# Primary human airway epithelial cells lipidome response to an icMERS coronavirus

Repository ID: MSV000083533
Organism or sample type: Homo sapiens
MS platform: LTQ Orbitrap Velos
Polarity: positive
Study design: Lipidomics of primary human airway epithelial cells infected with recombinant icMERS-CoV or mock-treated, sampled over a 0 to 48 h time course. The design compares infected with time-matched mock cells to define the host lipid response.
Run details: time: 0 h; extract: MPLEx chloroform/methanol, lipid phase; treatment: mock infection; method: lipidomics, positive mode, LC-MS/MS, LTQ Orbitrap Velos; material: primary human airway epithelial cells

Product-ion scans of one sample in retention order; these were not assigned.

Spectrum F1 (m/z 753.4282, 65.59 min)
mz = [379.3649,736.4735,735.6326,340.0449,390.3770,391.4115,710.6702,709.6556,697.5864,364.3944,734.6797,363.3992,694.6649,319.3849,380.2794];
intensity = [100,44,17,16,12,9,7,5,5,4,3,3,2,2,2];

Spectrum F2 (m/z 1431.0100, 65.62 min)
mz = [839.5801,871.5828,857.5319,1413.2323,867.6772,1373.1061,825.4711,575.5841,840.5654,827.4156,858.7766,1254.8335,965.8488,853.7073,843.3602,933.5853,1176.8496,589.4031];
intensity = [100,93,72,40,35,31,29,28,28,27,17,16,16,16,14,14,14,12];

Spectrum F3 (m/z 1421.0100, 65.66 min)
mz = [849.5981,847.5510,875.6602,848.5824,573.6140,821.6018,575.6453,845.6252,872.7909,601.3616,828.6134,853.5586,547.6778,874.7148,846.4550,831.5828,599.4894,1218.2888];
intensity = [100,67,42,41,39,37,34,33,31,20,19,18,16,14,13,12,12,12];

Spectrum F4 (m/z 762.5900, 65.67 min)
mz = [184.0788,577.5774,185.0565,186.0538,744.8278,621.6066,745.7900,743.9393];
intensity = [100,31,20,10,8,6,3,3];

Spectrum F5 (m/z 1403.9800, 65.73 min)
mz = [1386.2380,1368.3544,765.4138,925.0343,1182.0016,852.7369,342.0061,1124.7069,800.4781,1387.1100,825.8396,1208.3018,1002.1359,381.9615,751.0344,939.8749,1358.3828,1214.3503];
intensity = [100,28,25,23,22,20,19,18,18,17,16,16,15,15,15,14,14,14];

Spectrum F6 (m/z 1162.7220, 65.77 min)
mz = [1146.2355,525.2644,1104.0248,839.8722,561.1755,577.4502,1002.0952,838.8977,575.7322,659.7758,489.4335,1062.1322,1076.3086,1068.1564,677.8340,547.4329,497.9586,783.9659];
intensity = [100,89,56,31,30,28,27,27,27,27,25,22,21,21,21,20,20,19];

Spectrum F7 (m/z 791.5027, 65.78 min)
mz = [436.4961,607.6127,418.4989,775.5315,774.6840,322.0772,606.7150,417.5138,605.6328,749.6279,651.6926,733.8038,184.0764,733.0253,323.0701,694.6404,668.7417,756.8356];
intensity = [100,88,52,34,28,18,17,17,13,11,9,7,6,6,5,4,3,3];

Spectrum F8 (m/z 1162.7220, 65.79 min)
mz = [1145.1865,676.7868,576.4626,560.6144,1117.2004,830.6671,534.4927,434.5052,768.8319,658.8246,552.9913,864.9237,606.6746,1000.8076,457.3663,573.8493,558.5392,604.4285];
intensity = [100,33,21,20,15,12,11,11,11,11,10,10,9,9,9,9,9,9];

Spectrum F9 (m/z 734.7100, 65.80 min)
mz = [184.0060,734.7208,676.6504,716.8022,658.7001,717.6656,699.6614,184.9172,593.6368,437.4162,573.5980,715.8910,493.5208,549.6515,463.3921,491.4539];
intensity = [100,31,27,20,16,15,7,7,7,5,3,3,3,3,2,2];

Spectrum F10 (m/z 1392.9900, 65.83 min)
mz = [1151.6676,886.1483,1375.2574,784.5486,327.6537,1294.6958,392.9035,928.8169,1270.1025,737.7402,1080.2500,449.0046,1107.6820,1317.0188,541.2456,764.8002,562.8617,1311.6797];
intensity = [100,98,93,91,81,80,80,78,77,72,71,66,64,63,62,62,62,61];

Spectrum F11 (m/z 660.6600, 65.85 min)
mz = [642.7446,265.2944,293.3295,630.7784,264.2867,641.8203,292.3392,294.3271,266.3029,643.5922,629.7079];
intensity = [100,18,15,14,12,10,10,6,6,3,2];

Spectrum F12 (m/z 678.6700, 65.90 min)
mz = [660.7551,661.6508,620.7888,642.7404,618.6793];
intensity = [100,22,8,3,2];

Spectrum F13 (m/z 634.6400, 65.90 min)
mz = [265.2723,264.2690,266.2756,268.3003,283.2829,282.2796,616.6369,253.2722,252.2688,284.2857,95.0857,293.3041,97.1014,109.1014,254.2756,369.3922,286.3105,121.1012];
intensity = [100,76,35,22,22,15,15,13,11,9,5,4,4,3,3,3,3,3];

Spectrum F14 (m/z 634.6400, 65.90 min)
mz = [616.7216,265.2762,264.2759,604.7126,266.2651,615.9294,268.2992,617.6076,283.2622,369.4195];
intensity = [100,30,21,13,12,7,4,4,3,2];

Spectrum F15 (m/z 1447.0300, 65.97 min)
mz = [871.5883,872.6385,853.5948,854.5635,855.6754,575.5295,576.5851,873.5471,874.6060,843.5688,718.6218,844.7131,1447.0474,900.6982,547.6023,826.5154,875.6304,847.8297];
intensity = [100,97,54,48,21,18,12,9,8,8,8,8,7,6,6,6,5,5];

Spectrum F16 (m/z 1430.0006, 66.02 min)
mz = [852.6483,1411.6449,853.8307,1370.2000,1382.1926,1379.6710,1412.4342,1130.1230,1208.2979,881.6326,578.8614,692.5612,896.0764,851.6571,875.6526,855.6575,1134.8270,401.8804];
intensity = [100,59,53,43,36,35,35,32,32,26,26,25,25,24,24,24,24,23];

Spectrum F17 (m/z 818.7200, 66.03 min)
mz = [184.0263,633.6528,800.8207,185.0211,677.7493,632.6821,186.1274,758.8164,801.8425,759.6786];
intensity = [100,61,32,24,5,5,4,3,3,3];

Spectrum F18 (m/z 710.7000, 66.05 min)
mz = [692.7634,654.6067,652.6594,693.6437,691.7939,675.7920,653.6595,674.7826,665.5559,655.7175,316.2567,634.6739,411.4570,292.3394,650.7543,664.6750,311.2654,647.8911];
intensity = [100,40,18,16,11,8,7,7,6,5,4,4,4,4,3,3,3,3];

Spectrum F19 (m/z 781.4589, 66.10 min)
mz = [407.4004,389.4039,764.5231,340.0027,763.8909,390.2945,391.2943,762.7312,305.2515,722.6730];
intensity = [100,42,23,15,14,5,5,3,2,2];

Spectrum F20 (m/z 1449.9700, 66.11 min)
mz = [875.5383,849.5254,601.5596,575.5667,847.5220,877.5499,903.5508,603.6667,573.5524,857.6256,821.4985,831.4962,876.7295,850.2426,629.7512,547.4816];
intensity = [100,91,36,32,19,17,9,8,6,5,5,4,3,3,3,2];

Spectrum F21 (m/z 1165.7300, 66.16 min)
mz = [1148.0438,604.4868,605.6089,563.4893,522.4395,562.5532,1106.1313,561.5317,1104.6108,554.3328,509.5057,1092.9825,830.0519,416.3589,1119.9125,899.8158,523.3195,1051.7629];
intensity = [100,37,25,24,23,20,18,15,14,14,14,13,13,12,11,11,11,11];

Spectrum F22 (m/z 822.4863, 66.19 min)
mz = [763.6870,804.8657,548.7142,184.0502,681.7697,523.5673,804.0404,551.6364,779.3599,521.3949,549.6494,805.8069,596.4060,786.9523,762.7299,500.5983,743.2450,529.7186];
intensity = [100,38,35,27,21,15,14,14,14,12,11,9,9,8,7,7,7,7];

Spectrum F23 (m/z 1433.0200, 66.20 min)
mz = [1422.1564,1415.4274,858.5889,1416.4949,1341.9192,1023.6797,871.5977,1367.5483,1135.9006,1402.1067,480.4188,829.2825,827.4412,1271.8912,969.8806,1168.9626,867.8236,1102.0221];
intensity = [100,70,51,48,35,35,31,25,25,25,24,23,23,22,22,21,20,20];

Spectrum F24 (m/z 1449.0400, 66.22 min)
mz = [875.6548,849.5431,601.6758,847.5287,575.6511,877.4962,873.6217,874.6115,876.5039,850.5728,903.7637,573.5765,603.7407,576.6404,848.6287,547.5293,599.6196,574.5513];
intensity = [100,86,41,31,29,21,16,10,10,9,9,9,8,8,8,7,7,7];

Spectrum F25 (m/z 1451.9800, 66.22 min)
mz = [274.9698,576.5068,602.5234,575.5026,603.5282,601.5201,256.9590,577.5110,275.9730,95.0857,276.9737,604.5395,574.4923,109.1015,265.2532,121.1018,135.1173,573.4858];
intensity = [100,21,19,16,12,12,10,10,8,7,5,5,5,4,4,3,3,3];

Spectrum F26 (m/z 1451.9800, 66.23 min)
mz = [876.5808,850.5695,877.5518,849.5809,851.5774,875.5858,575.5621,602.6008,576.5710,848.6233,878.5686,603.6028,601.5619,577.5857,879.5936,847.5573,574.5773,604.6282];
intensity = [100,99,80,67,55,52,36,35,35,25,25,23,21,16,15,13,8,7];

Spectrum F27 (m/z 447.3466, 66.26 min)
mz = [289.1107,141.1243,307.2375,99.0820,429.4364,431.1846,289.9769];
intensity = [100,64,31,15,4,3,2];

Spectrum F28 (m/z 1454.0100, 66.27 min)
mz = [879.6370,878.6161,851.5459,865.6007,852.6139,877.6107,850.6195,876.5765,604.5945,849.6171,577.5465,575.5842,576.6758,603.6088,853.5558,847.6339,579.3632,866.5430];
intensity = [100,98,82,68,65,56,56,36,36,31,31,27,26,24,20,16,13,13];

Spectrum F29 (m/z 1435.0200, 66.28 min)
mz = [858.8018,859.5204,1416.8325,842.7236,834.4994,869.6532,573.6947,845.8007,602.8777,1418.7054,1385.2579,1152.7671,549.3994,1094.3540,832.6752,875.7466,575.5991,1081.0605];
intensity = [100,99,74,64,63,61,61,60,60,56,55,51,49,49,49,49,47,47];

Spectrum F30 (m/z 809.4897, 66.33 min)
mz = [750.6600,791.6769,766.6924,626.6321,749.6958,792.5081,629.6731,753.8319,418.0542,184.1039,622.3618,765.8373,625.7132,763.7634,391.4400,668.8394,684.8276,535.6091];
intensity = [100,28,22,15,11,8,4,4,4,4,3,3,3,3,2,2,2,2];

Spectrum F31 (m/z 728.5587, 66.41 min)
mz = [390.3082,710.7078,339.3106,364.2955,709.8676,365.3550,392.3772,711.7092,391.3456];
intensity = [100,20,19,9,7,4,2,2,2];

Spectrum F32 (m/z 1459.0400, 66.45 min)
mz = [885.6854,899.6912,871.5548,853.5671,867.6285,866.4760,881.4453,1440.4873,818.4036,869.4962,575.4419,839.4915,1153.6707,868.6045,1416.1451,852.6434,615.6249,1314.2335];
intensity = [100,49,41,36,35,28,28,21,19,19,19,19,17,17,16,16,16,16];

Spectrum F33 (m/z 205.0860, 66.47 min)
mz = [149.0900,188.2364,189.0865,135.1096,164.0438,177.1783,109.1073,145.1112,143.1886,121.1220,192.7974,131.1185,177.9559,130.0110,107.0129,156.8727,202.0181];
intensity = [100,17,17,15,14,12,12,10,10,7,7,4,4,3,3,3,2];

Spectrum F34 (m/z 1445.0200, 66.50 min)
mz = [871.6191,853.5240,1196.0105,462.2863,854.7710,869.5494,841.3824,537.1824,868.6838,1234.2007,1434.8289,786.4418,1372.0817,788.1439,1179.2722,1427.3789,867.5139,501.4579];
intensity = [100,96,61,55,53,46,38,38,37,36,35,35,34,32,32,30,30,27];

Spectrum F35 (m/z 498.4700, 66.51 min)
mz = [498.4681,479.5399,269.3039,268.3005,297.3346,241.2722,240.2690,296.3313];
intensity = [100,2,2,2,2,1,1,1];

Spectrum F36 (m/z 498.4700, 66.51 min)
mz = [479.6503,481.5125];
intensity = [100,27];

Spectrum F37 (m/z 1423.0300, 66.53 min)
mz = [849.5289,850.5747,575.6188,848.5720,876.5868,847.5742,875.6644,822.6926,821.6572,574.6842,831.6560,573.7006,877.6417,576.7112,832.6309,602.6710,601.7533,846.6034];
intensity = [100,35,33,21,15,14,11,11,10,9,7,6,6,6,5,4,4,3];

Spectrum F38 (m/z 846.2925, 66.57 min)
mz = [184.0736,221.0847,225.0435,239.0952,149.0451,299.0621,295.1029,281.0517,185.0775,167.0558,355.0689,369.1229,313.1158,186.0786,125.0009,355.8337,260.2244];
intensity = [100,57,44,43,33,32,18,14,12,9,8,5,4,3,3,2,2];

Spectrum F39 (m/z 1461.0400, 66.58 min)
mz = [885.6191,575.7552,886.5818,853.6089,576.7683,872.6744,871.7764,887.4124,854.7678,868.6107,867.5906,900.6025,1443.2069,857.6567,1444.0510,998.0886,548.1333,859.7173];
intensity = [100,67,57,39,38,38,34,33,32,30,26,26,24,24,20,18,15,15];

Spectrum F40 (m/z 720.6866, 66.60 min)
mz = [702.7281,184.0716,703.7205,579.6612,605.7272,685.8173,660.9364,662.7638,577.6906,185.0938,578.6859,594.4976,704.7682,580.5367,684.9484,606.7560,597.6852,454.4739];
intensity = [100,84,50,42,17,13,8,7,7,5,5,5,4,4,4,4,4,4];

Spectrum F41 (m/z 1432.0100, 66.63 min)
mz = [1404.7272,340.2131,827.7328,905.8274,603.7228,1393.1042,641.4828,1417.8059,1344.6165,652.3985,1248.1244,575.6741,604.6962,1101.9038,551.7172,608.8883,1346.1261,841.7843];
intensity = [100,99,83,74,63,60,59,56,54,53,52,51,50,49,47,46,44,44];

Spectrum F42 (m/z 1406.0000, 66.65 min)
mz = [1388.4503,915.5741,1346.0817,831.6755,821.8641,942.8546,1255.5369,1219.8590,1387.6886,1369.3430,675.5111,998.3890,1339.6528,1164.6198,635.0899,590.4648,778.6217,1221.2174];
intensity = [100,29,26,25,24,23,20,20,20,18,18,18,17,17,17,17,15,15];

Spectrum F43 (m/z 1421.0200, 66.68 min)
mz = [821.9642,847.5896,849.6821,1280.3162,1385.8713,1410.1801,599.6830,1100.0371,839.1425,951.6526,1304.0070,1403.2848,825.6263,855.7990,1404.1642,977.5039,1135.3009,871.5240];
intensity = [100,97,88,81,60,58,51,51,48,42,38,38,34,33,33,31,30,28];

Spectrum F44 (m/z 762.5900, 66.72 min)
mz = [184.0636,185.0698,577.6715,744.8395,186.0450,745.7777,743.9121,621.7294,491.5266,505.3518,465.3817];
intensity = [100,19,13,9,8,4,3,3,3,2,2];

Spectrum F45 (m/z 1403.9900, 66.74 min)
mz = [1386.4032,1208.1060,1346.6232,1105.1417,1191.4330,576.6271,1065.6914,1230.7673,830.4019,744.6046,1000.0538,869.8899,368.8907,1344.5909,480.3612,855.4406,749.8262,437.8655];
intensity = [100,79,75,64,59,55,51,48,47,40,39,38,36,36,35,33,30,29];

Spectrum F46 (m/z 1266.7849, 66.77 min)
mz = [1250.3495,1209.1942,665.5451,1249.5746,606.7720,627.4381,1182.2725,662.8213,984.1182,967.9039,558.7394,1180.7168,690.4883,1127.2737,1210.1187,607.7405,586.3605,951.9779];
intensity = [100,82,78,61,59,42,35,34,29,28,26,25,25,24,23,22,21,20];

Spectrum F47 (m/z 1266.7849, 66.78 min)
mz = [1249.2765,605.6989,606.6977,661.4725,664.4744,656.4738,1105.9073,660.4513,989.5452,1207.5758,640.7037,1204.1685,1179.2618,937.2578,682.7578,692.5395,1127.9890,607.6634];
intensity = [100,77,76,57,42,42,34,31,28,27,25,25,24,23,22,22,22,22];

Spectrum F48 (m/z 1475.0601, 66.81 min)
mz = [899.6770,871.6312,900.6626,872.5330,882.6650,875.5686,854.5760,853.6172,881.6343,873.5625,575.5944,603.7326,901.6188,876.5883,849.6714,576.6462,604.7603,745.4515];
intensity = [100,88,88,73,55,53,50,46,41,39,30,24,21,20,16,15,14,13];

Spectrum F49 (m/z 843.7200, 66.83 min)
mz = [183.9991,658.6812,825.7546,185.0070,702.7356,657.7460,587.5920,186.0268,784.6510,826.6787];
intensity = [100,51,37,14,8,5,4,3,2,2];

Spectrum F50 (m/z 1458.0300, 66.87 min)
mz = [1440.2957,1412.7944,853.6215,1199.5826,1439.5402,402.2778,871.5148,844.6023,578.9816,1398.1945,770.4055,1157.3989,352.9639,855.8169,867.8329,577.4233,1449.8560,513.4763];
intensity = [100,89,52,52,50,46,45,40,37,34,34,33,32,29,29,28,28,28];

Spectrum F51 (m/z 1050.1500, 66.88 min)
mz = [525.5812,526.5845,524.5776];
intensity = [100,49,49];

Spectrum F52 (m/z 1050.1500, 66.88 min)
mz = [525.6648,524.7096,526.6055,527.2788];
intensity = [100,53,47,3];

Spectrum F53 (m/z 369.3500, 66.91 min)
mz = [243.2254,233.2198,287.3062,257.2173,161.1432,259.2808,135.0654,203.1824,147.1030,189.1431,215.2136,175.1699,219.2232,229.2080,149.1293,205.2497,217.1831,285.2614];
intensity = [100,72,66,65,59,57,42,40,38,38,34,33,29,25,25,20,20,16];

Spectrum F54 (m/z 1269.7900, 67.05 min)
mz = [1252.2260,1108.9572,643.3977,1223.6753,1212.0195,666.5994,681.6399,709.4894,1261.5013,667.4969,683.4384,1010.2729,665.3670,1067.2253,889.9778,685.7576,518.6611,1253.5007];
intensity = [100,63,49,43,39,36,35,33,33,33,31,31,30,30,27,25,24,23];

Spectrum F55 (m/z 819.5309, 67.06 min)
mz = [463.4408,445.4579,634.6759,801.9391,184.0324,802.6901,321.9592,801.1527,185.1074,633.8606,721.7473,464.2391,761.8064,186.1035,632.6812,563.7183];
intensity = [100,54,31,24,23,17,14,8,4,4,3,3,3,3,3,3];

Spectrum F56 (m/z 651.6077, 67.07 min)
mz = [369.4388,633.7790,394.4711,355.4049,634.7816,539.5546,632.8077,327.3192,287.3118,485.4949,257.2359,301.3030,443.4980,273.3302,243.2533,189.2254,525.6549,233.1701];
intensity = [100,30,22,14,9,7,7,5,5,4,4,4,4,4,4,3,3,3];

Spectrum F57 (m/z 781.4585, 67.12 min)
mz = [407.4298,389.4350,764.4867,763.7463,498.5583,340.0661,391.3264,762.7344,390.3062,499.5497,722.6536,264.2747,721.6149,746.5471,524.6631,725.7515,528.6735,392.4188];
intensity = [100,36,31,22,17,16,14,10,10,8,6,6,4,4,4,3,3,3];

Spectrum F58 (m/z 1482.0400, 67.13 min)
mz = [879.6268,878.6008,877.6732,905.6259,880.7238,893.5807,906.5924,851.5276,605.6342,850.6505,876.7231,904.6112,604.6870,603.6479,853.6617,875.6194,577.0788,601.6425];
intensity = [100,55,53,49,48,38,31,26,21,20,18,15,15,15,12,11,11,11];

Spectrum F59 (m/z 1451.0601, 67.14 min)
mz = [849.5715,877.5435,876.6390,875.6777,575.6366,850.5778,603.6813,602.6755,601.5830,576.6710,848.6327,847.6858,878.5543,903.6982,831.6520,573.6790,904.7615,822.4647];
intensity = [100,94,52,49,47,39,32,19,19,15,15,8,7,6,6,5,5,4];

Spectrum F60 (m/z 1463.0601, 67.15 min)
mz = [1444.4644,887.4871,575.6777,1445.2988,863.6057,861.6442,888.4934,862.6133,889.6470,875.8810,603.7811,915.6316,877.5844,835.6774,850.7743,1446.5331,860.6265,614.6486];
intensity = [100,100,79,74,64,63,57,47,47,46,41,39,37,37,34,30,30,30];
